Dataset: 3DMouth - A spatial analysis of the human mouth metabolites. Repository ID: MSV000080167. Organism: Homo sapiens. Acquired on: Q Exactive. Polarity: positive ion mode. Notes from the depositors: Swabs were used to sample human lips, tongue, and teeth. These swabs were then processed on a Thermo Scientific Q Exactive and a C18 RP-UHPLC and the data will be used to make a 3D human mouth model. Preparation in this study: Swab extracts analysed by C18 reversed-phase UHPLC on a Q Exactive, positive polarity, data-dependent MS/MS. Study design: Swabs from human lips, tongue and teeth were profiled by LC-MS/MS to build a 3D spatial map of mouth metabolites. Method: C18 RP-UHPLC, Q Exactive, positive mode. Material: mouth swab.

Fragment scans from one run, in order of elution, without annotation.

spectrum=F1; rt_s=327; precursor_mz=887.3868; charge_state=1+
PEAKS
155.0703 (1)
887.3875 (100)

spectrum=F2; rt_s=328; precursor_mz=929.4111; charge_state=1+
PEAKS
83.0497 (7)
89.0602 (3)
101.0600 (3)
107.0705 (4)
111.0443 (17)
127.0754 (4)
129.0548 (7)
155.0701 (100)
156.0734 (12)
173.0808 (29)
174.0841 (3)
199.0964 (4)
217.1068 (36)
218.1101 (5)
219.0762 (36)
220.0797 (4)
261.1329 (8)
263.1027 (3)
281.1132 (6)
325.1391 (6)
389.1805 (6)
433.2065 (20)
434.2096 (5)
435.1719 (5)
477.2314 (2)
649.3047 (8)
650.3093 (3)
651.2739 (2)
911.4384 (3)
929.4096 (4)

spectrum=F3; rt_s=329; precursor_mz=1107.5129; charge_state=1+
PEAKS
155.0700 (3)
173.0831 (1)
200.2375 (1)
242.2836 (1)
459.2289 (1)
675.3311 (1)
891.4346 (1)
1105.5179 (1)
1107.5179 (100)

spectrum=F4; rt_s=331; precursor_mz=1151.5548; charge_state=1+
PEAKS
111.0452 (1)
155.0703 (4)
156.0746 (1)
173.0828 (2)
200.2395 (1)
217.1107 (1)
288.2928 (1)
719.3553 (1)
721.3104 (2)
1151.5438 (100)

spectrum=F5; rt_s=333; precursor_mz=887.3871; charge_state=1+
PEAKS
155.0724 (1)
887.3875 (100)

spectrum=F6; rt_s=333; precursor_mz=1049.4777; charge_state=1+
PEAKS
83.0497 (9)
101.0601 (5)
111.0443 (35)
123.0807 (3)
127.0755 (4)
129.0547 (16)
147.0654 (4)
147.0820 (2)
155.0702 (100)
156.0737 (8)
173.0808 (36)
174.0844 (3)
175.0778 (4)
185.0808 (2)
199.0992 (3)
217.1069 (33)
218.1101 (4)
229.1069 (10)
247.0971 (2)
261.1332 (4)
345.1533 (3)
371.1693 (3)
389.1803 (8)
433.2063 (13)
434.2118 (2)
649.3072 (3)
1049.4764 (14)

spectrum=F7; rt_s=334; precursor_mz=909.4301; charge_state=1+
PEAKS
83.0497 (7)
101.0601 (2)
111.0443 (16)
113.0599 (2)
127.0754 (4)
129.0547 (6)
137.0596 (2)
155.0702 (100)
156.0735 (8)
173.0808 (27)
174.0838 (2)
199.0963 (4)
217.1069 (24)
218.1104 (2)
261.1329 (6)
389.1802 (6)
433.2066 (8)
865.4043 (5)
866.4067 (2)
909.4319 (4)

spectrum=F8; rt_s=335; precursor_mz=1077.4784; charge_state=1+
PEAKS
83.0496 (6)
107.0705 (5)
111.0443 (19)
127.0754 (4)
129.0546 (7)
149.0708 (28)
155.0701 (100)
156.0734 (8)
173.0807 (27)
175.0501 (4)
175.0867 (7)
193.0970 (25)
213.1019 (5)
215.1176 (4)
217.1069 (32)
219.0761 (36)
220.0794 (4)
231.1125 (7)
241.0967 (8)
255.1336 (4)
259.1073 (32)
260.1106 (5)
261.1330 (7)
281.1131 (5)
303.1334 (8)
321.1440 (5)
323.1134 (4)
347.1595 (5)
365.1701 (25)
366.1733 (5)
389.1804 (4)
433.2061 (13)
435.1734 (4)
581.2697 (8)
649.3065 (4)
1077.4753 (7)

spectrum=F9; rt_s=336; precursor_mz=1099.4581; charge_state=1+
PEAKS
83.0505 (1)
111.0444 (2)
129.0564 (1)
155.0701 (14)
173.0808 (4)
217.1071 (5)
219.0762 (4)
261.1379 (1)
345.1584 (1)
389.1790 (2)
405.1632 (1)
431.1491 (1)
433.2146 (2)
473.2078 (1)
475.2052 (1)
543.2512 (1)
605.2924 (1)
621.2758 (1)
622.2755 (1)
647.2558 (1)
649.3192 (1)
689.3147 (1)
691.3068 (1)
717.2993 (1)
759.3411 (1)
777.3495 (1)
863.3625 (1)
908.4194 (1)
925.4133 (2)
926.4196 (2)
933.3826 (1)
934.4074 (1)
951.3936 (2)
952.3984 (1)
1055.4854 (1)
1099.4567 (100)

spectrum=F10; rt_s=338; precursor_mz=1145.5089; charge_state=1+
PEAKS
83.0496 (7)
89.0601 (2)
101.0600 (3)
107.0705 (3)
111.0442 (16)
113.0599 (2)
127.0754 (5)
129.0546 (6)
155.0701 (100)
156.0735 (8)
173.0807 (28)
174.0840 (2)
175.0502 (2)
199.0964 (3)
201.0655 (2)
217.1068 (32)
218.1102 (3)
219.0761 (34)
220.0795 (4)
261.1328 (7)
263.1023 (4)
281.1128 (4)
325.1390 (4)
345.1530 (2)
389.1799 (7)
433.2064 (13)
434.2095 (3)
435.1747 (4)
605.2800 (2)
649.3060 (6)
650.3088 (2)
865.4055 (3)
1145.5110 (2)

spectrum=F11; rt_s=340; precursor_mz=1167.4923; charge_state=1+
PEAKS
111.0454 (1)
155.0703 (3)
156.0758 (1)
217.1094 (1)
219.0797 (1)
543.2588 (1)
759.3505 (1)
1123.5336 (2)
1124.5220 (1)
1167.4924 (100)

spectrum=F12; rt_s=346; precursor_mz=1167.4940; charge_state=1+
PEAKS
111.0456 (1)
155.0702 (2)
156.0757 (1)
173.0807 (1)
217.1074 (1)
219.0763 (1)
455.1953 (1)
473.1967 (1)
475.2072 (1)
543.2520 (1)
593.2472 (1)
689.3008 (1)
759.3533 (1)
863.3636 (1)
905.4158 (1)
975.4327 (1)
993.4453 (1)
1123.5049 (2)
1124.5051 (2)
1167.4929 (100)

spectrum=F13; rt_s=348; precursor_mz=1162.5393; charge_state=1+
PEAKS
83.0496 (6)
89.0602 (2)
107.0705 (3)
111.0443 (16)
127.0754 (4)
129.0546 (5)
155.0701 (100)
156.0735 (8)
173.0807 (27)
174.0841 (2)
199.0963 (4)
217.1068 (34)
218.1102 (3)
219.0761 (37)
220.0794 (4)
261.1328 (8)
263.1024 (4)
281.1126 (5)
325.1390 (6)
347.1599 (2)
389.1803 (6)
433.2064 (15)
434.2098 (3)
435.1746 (5)
477.2322 (2)
607.2490 (2)
649.3055 (8)
650.3088 (3)
651.2751 (2)
865.4055 (4)
1145.5111 (4)
1146.5131 (3)

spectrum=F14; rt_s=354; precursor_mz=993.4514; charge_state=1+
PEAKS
83.0497 (7)
101.0600 (3)
111.0443 (16)
127.0754 (4)
129.0547 (7)
155.0701 (100)
156.0735 (8)
173.0807 (45)
174.0841 (4)
199.0963 (4)
217.1069 (31)
218.1102 (3)
261.1330 (3)
345.1538 (5)
389.1801 (15)
390.1837 (3)
433.2065 (6)
561.2541 (2)
605.2800 (6)
993.4508 (6)

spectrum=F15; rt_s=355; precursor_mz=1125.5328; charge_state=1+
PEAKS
83.0496 (7)
111.0443 (14)
113.0598 (2)
127.0754 (5)
129.0546 (6)
137.0596 (2)
155.0701 (100)
156.0735 (8)
173.0807 (25)
199.0963 (4)
217.1068 (24)
218.1101 (2)
261.1329 (6)
389.1799 (6)
433.2065 (7)
477.2327 (2)
649.3053 (3)
1081.5054 (2)
1125.5300 (3)

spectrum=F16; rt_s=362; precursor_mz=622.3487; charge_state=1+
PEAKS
83.0496 (3)
87.0445 (5)
89.0601 (14)
95.0163 (3)
101.0600 (3)
103.0757 (100)
104.0790 (4)
111.0442 (9)
117.0912 (3)
129.0546 (3)
129.0910 (3)
133.0859 (7)
147.0470 (5)
147.1014 (28)
155.0701 (40)
156.0735 (3)
169.0345 (7)
173.0806 (16)
183.0502 (10)
195.0502 (28)
196.0511 (3)
208.1020 (3)
209.0654 (3)
217.1067 (18)
221.0656 (9)
223.0632 (4)
225.0426 (11)
226.0421 (3)
237.0789 (7)
261.1323 (3)
265.0919 (4)
268.9775 (3)
389.1798 (3)
433.2065 (3)
605.2795 (9)
606.2832 (3)

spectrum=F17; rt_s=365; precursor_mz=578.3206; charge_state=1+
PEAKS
87.0445 (3)
89.0602 (8)
95.0163 (3)
103.0757 (100)
104.0790 (6)
111.0443 (5)
115.0755 (2)
129.0911 (3)
133.0859 (5)
147.0471 (5)
147.1014 (25)
155.0702 (13)
169.0345 (3)
173.0810 (4)
183.0504 (6)
191.0736 (3)
195.0504 (13)
209.0658 (2)
217.1071 (5)
221.0659 (5)
223.0635 (2)
225.0428 (5)
237.0791 (11)
238.0794 (3)
249.0791 (3)
255.0895 (6)
268.9780 (3)
281.1054 (4)

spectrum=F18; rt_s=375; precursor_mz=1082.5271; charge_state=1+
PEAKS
83.0497 (7)
101.0600 (5)
111.0443 (17)
127.0755 (4)
129.0547 (9)
155.0702 (100)
156.0736 (10)
173.0808 (33)
174.0841 (3)
199.0965 (4)
217.1069 (28)
218.1102 (3)
227.1275 (2)
261.1331 (3)
345.1540 (2)
389.1801 (9)
433.2067 (7)
605.2802 (2)
649.3062 (2)
1065.5114 (8)
1066.5125 (5)

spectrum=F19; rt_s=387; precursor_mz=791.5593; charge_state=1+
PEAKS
87.0446 (4)
89.0602 (21)
103.0757 (6)
111.0443 (3)
133.0860 (13)
155.0702 (13)
173.0808 (3)
177.1121 (4)
217.1070 (3)
227.2004 (100)
228.2038 (28)
229.2066 (3)

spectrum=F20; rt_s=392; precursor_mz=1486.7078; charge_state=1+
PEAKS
83.0497 (7)
111.0443 (14)
113.0599 (2)
127.0754 (4)
129.0546 (5)
155.0701 (100)
156.0734 (6)
173.0807 (27)
199.0964 (3)
217.1068 (26)
218.1103 (2)
261.1326 (3)
345.1541 (3)
389.1799 (8)
433.2065 (8)
605.2802 (2)
649.3054 (3)
1469.6749 (2)

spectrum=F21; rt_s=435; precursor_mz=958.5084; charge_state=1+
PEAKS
83.0497 (5)
87.0446 (4)
89.0602 (10)
95.0163 (4)
103.0757 (94)
104.0790 (5)
111.0443 (11)
129.0547 (3)
133.0682 (2)
133.0858 (6)
147.0470 (6)
147.1015 (22)
155.0701 (52)
156.0737 (4)
173.0808 (12)
191.0730 (3)
193.0975 (3)
208.1021 (3)
217.1068 (11)
261.1333 (3)
268.9776 (6)
283.0302 (23)
284.0301 (5)
285.0092 (24)
285.0450 (4)
286.0096 (6)
297.0457 (100)
298.0464 (25)
299.0429 (6)
301.0408 (9)
303.0188 (8)
309.0446 (4)
341.0716 (6)
389.1809 (3)
433.2066 (4)
958.5093 (3)

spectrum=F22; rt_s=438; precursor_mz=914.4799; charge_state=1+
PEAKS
87.0445 (3)
89.0602 (9)
95.0163 (4)
103.0757 (89)
104.0789 (4)
107.0525 (2)
111.0443 (4)
133.0680 (3)
133.0860 (6)
147.0471 (5)
147.1015 (19)
155.0702 (17)
173.0807 (5)
217.1066 (4)
268.9780 (4)
283.0301 (23)
284.0300 (6)
285.0092 (19)
285.0446 (4)
286.0097 (5)
297.0457 (100)
298.0462 (28)
299.0432 (7)
301.0406 (6)
302.0406 (2)
303.0187 (5)
309.0454 (4)
311.0613 (2)
341.0724 (5)
447.3456 (2)
914.4795 (3)

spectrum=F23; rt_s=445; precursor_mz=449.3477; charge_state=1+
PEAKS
89.0602 (4)
103.0756 (7)
111.0443 (4)
133.0858 (3)
147.1013 (2)
155.0701 (33)
156.0735 (2)
173.0807 (7)
217.1067 (6)
255.2315 (100)
256.2348 (20)
389.1799 (4)
433.2064 (31)
434.2097 (6)

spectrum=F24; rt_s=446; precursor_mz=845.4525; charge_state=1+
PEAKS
83.0503 (1)
87.0454 (2)
89.0602 (7)
91.0588 (1)
95.0163 (1)
103.0757 (12)
104.0790 (1)
111.0456 (1)
117.0926 (1)
133.0859 (4)
147.0492 (1)
147.1034 (3)
149.0723 (1)
155.0701 (5)
173.0833 (1)
177.1122 (1)
193.0992 (1)
217.1068 (1)
219.0800 (1)
281.2469 (5)
282.2510 (1)
311.2938 (3)
344.9826 (1)
359.0340 (1)
447.3554 (1)
700.4297 (1)
845.4532 (100)

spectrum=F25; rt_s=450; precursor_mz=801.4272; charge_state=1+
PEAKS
87.0446 (1)
91.0585 (1)
95.0164 (1)
103.0757 (12)
104.0790 (1)
111.0445 (1)
117.0913 (1)
133.0859 (3)
147.0491 (1)
147.1014 (3)
155.0702 (3)
173.0806 (1)
177.1118 (1)
217.1080 (1)
219.0759 (1)
281.2469 (2)
282.2501 (1)
311.2938 (2)
359.0277 (1)
801.4267 (100)

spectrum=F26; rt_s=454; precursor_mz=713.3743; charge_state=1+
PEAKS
87.0454 (1)
89.0601 (3)
91.0578 (1)
95.0163 (1)
103.0756 (10)
104.0802 (1)
133.0859 (2)
147.0470 (1)
147.1034 (2)
155.0700 (1)
177.1148 (1)
219.0758 (1)
281.2469 (1)
311.2935 (1)
359.0275 (1)
713.3746 (100)

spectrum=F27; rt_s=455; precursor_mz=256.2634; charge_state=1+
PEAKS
81.0705 (8)
83.0860 (13)
85.1026 (10)
88.0762 (97)
95.0859 (12)
97.1016 (10)
102.0917 (59)
109.1015 (7)
116.1072 (22)
130.1227 (8)
144.1384 (5)
144.1747 (100)
145.1780 (12)

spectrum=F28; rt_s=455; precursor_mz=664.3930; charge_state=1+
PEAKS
87.0445 (4)
89.0602 (10)
91.0578 (4)
95.0163 (3)
103.0757 (100)
104.0790 (5)
115.0756 (4)
117.0912 (2)
133.0860 (5)
147.0471 (10)
147.1015 (23)
155.0702 (3)
159.1015 (3)
181.0710 (4)
191.0732 (4)
207.0866 (5)
221.0836 (4)
235.0992 (2)
239.0947 (25)
240.0954 (6)
251.1125 (5)
263.1118 (2)
359.0288 (2)
664.3937 (8)

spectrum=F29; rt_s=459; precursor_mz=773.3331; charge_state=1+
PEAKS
87.0454 (1)
89.0602 (6)
91.0578 (2)
95.0163 (2)
103.0757 (22)
104.0802 (1)
111.0444 (1)
117.0925 (1)
133.0860 (3)
145.0700 (1)
147.0491 (2)
147.1014 (5)
149.0729 (1)
155.0701 (5)
171.1377 (1)
173.0809 (2)
177.1145 (1)
217.1105 (2)
219.0795 (1)
225.0455 (1)
227.2045 (1)
255.2363 (1)
261.1381 (1)
301.0592 (2)
302.0598 (3)
303.0627 (4)
304.0639 (1)
311.2993 (2)
344.9766 (2)
345.9821 (1)
346.9801 (1)
359.0351 (1)
415.0451 (1)
419.0025 (1)
447.3545 (1)
773.3400 (100)

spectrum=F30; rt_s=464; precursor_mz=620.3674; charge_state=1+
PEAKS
87.0445 (2)
89.0602 (6)
91.0578 (3)
103.0757 (100)
104.0791 (5)
115.0755 (3)
133.0858 (3)
147.0472 (10)
147.1015 (28)
159.1015 (4)
163.0603 (2)
181.0709 (6)
191.0730 (4)
207.0865 (9)
221.0839 (4)
235.0997 (2)
239.0947 (25)
240.0954 (6)
251.1126 (9)
263.1114 (3)
620.3664 (8)
